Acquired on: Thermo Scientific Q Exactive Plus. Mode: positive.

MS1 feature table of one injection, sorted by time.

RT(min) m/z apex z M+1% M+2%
0.30 118.0861 2.7e6 - - -
0.35 98.5120 3.2e6 - - -
0.39 158.9612 2.1e6 - - -
0.50 98.5119 3.0e6 - - -
0.56 118.0861 2.8e6 - - -
0.57 114.0912 2.6e6 - - -
0.64 229.1154 6.8e5 - - -
0.65 99.5309 1.8e6 - - -
0.65 413.2124 7.7e5 - - -
0.66 268.9476 4.3e6 - - -
0.66 143.9967 4.2e6 - - -
0.66 92.0439 4.2e6 - - -
0.66 425.9515 3.9e6 1 33 19
0.66 167.0127 3.8e6 - - -
0.66 424.9551 3.8e6 - - -
0.66 202.9701 3.8e6 - - -
0.66 400.9383 3.4e6 - - -
0.66 257.9769 3.4e6 - - -
0.66 201.9733 3.1e6 - - -
0.66 170.0461 3.0e6 - - -
0.66 88.9902 2.9e6 - - -
0.66 147.0305 2.9e6 - - -
0.66 140.0272 2.8e6 - - -
0.66 309.9740 2.6e6 - - -
0.66 100.5476 2.5e6 - - -
0.66 87.9935 2.5e6 - - -
0.66 216.9505 2.5e6 - - -
0.66 337.9688 2.4e6 - - -
0.66 140.5258 2.4e6 - - -
0.66 198.9397 2.3e6 - - -
0.66 142.0348 2.3e6 - - -
0.66 382.9274 2.2e6 1 42 38
0.66 128.5193 2.1e6 - - -
0.66 156.0139 2.1e6 - - -
0.66 245.9945 2.1e6 - - -
0.66 270.9450 2.1e6 - - -
0.66 95.5454 2.0e6 - - -
0.66 402.9352 1.8e6 - - -
0.66 187.0562 1.7e6 - - -
0.66 184.9595 1.7e6 - - -
0.66 288.9555 1.7e6 - - -
0.66 269.9482 1.7e6 - - -
0.66 287.9589 1.7e6 - - -
0.66 183.9626 1.7e6 - - -
0.66 124.0242 1.7e6 - - -
0.66 355.9796 1.7e6 - - -
0.66 103.5505 1.6e6 - - -
0.66 401.9394 1.5e6 - - -
0.66 91.0274 1.5e6 - - -
0.66 327.9846 1.5e6 - - -
0.66 263.9329 1.5e6 - - -
0.66 311.9712 1.5e6 - - -
0.66 468.9132 1.4e6 - - -
0.66 221.1493 1.3e6 - - -
0.66 104.0490 1.3e6 - - -
0.66 119.0137 1.3e6 - - -
0.66 269.0104 1.3e6 - - -
0.66 114.0217 1.2e6 - - -
0.66 102.9701 1.2e6 - - -
0.66 304.9594 1.2e6 - - -
0.66 165.0507 1.2e6 - - -
0.66 265.9300 1.1e6 - - -
0.66 338.9702 1.0e6 - - -
0.66 251.1600 1.0e6 - - -
0.66 310.9749 1.0e6 - - -
0.66 227.9838 1.0e6 - - -
0.66 119.1177 9.7e5 - - -
0.66 395.9593 9.6e5 - - -
0.66 93.0427 9.3e5 - - -
0.66 149.5974 9.0e5 - - -
0.66 314.9531 8.9e5 - - -
0.66 192.0615 8.9e5 - - -
0.66 356.9806 8.3e5 - - -
0.66 332.9636 8.2e5 - - -
0.66 103.5520 7.9e5 - - -
0.66 582.8936 7.8e5 - - -
0.66 281.9436 7.6e5 - - -
0.66 304.9687 7.2e5 - - -
0.66 97.9912 7.2e5 - - -
0.66 283.9403 7.0e5 - - -
0.66 496.9076 6.9e5 - - -
0.66 296.9426 6.8e5 - - -
0.66 137.0244 6.5e5 - - -
0.66 213.6082 6.4e5 - - -
0.66 240.9528 6.3e5 - - -
0.66 441.9652 6.2e5 - - -
0.66 298.1871 6.0e5 - - -
0.66 164.0668 5.3e5 - - -
0.66 244.9466 5.3e5 - - -
0.68 149.9527 3.8e6 - - -
0.68 81.5208 3.0e6 - - -
0.68 228.6136 2.9e6 - - -
0.68 127.1228 2.7e6 - - -
0.68 153.9484 2.0e6 - - -
0.68 145.1698 1.7e6 - - -
0.68 190.9791 1.6e6 - - -
0.68 192.9761 1.0e6 - - -
0.68 167.9633 9.7e5 - - -
0.68 114.5582 8.9e5 - - -
0.68 194.9748 7.3e5 - - -
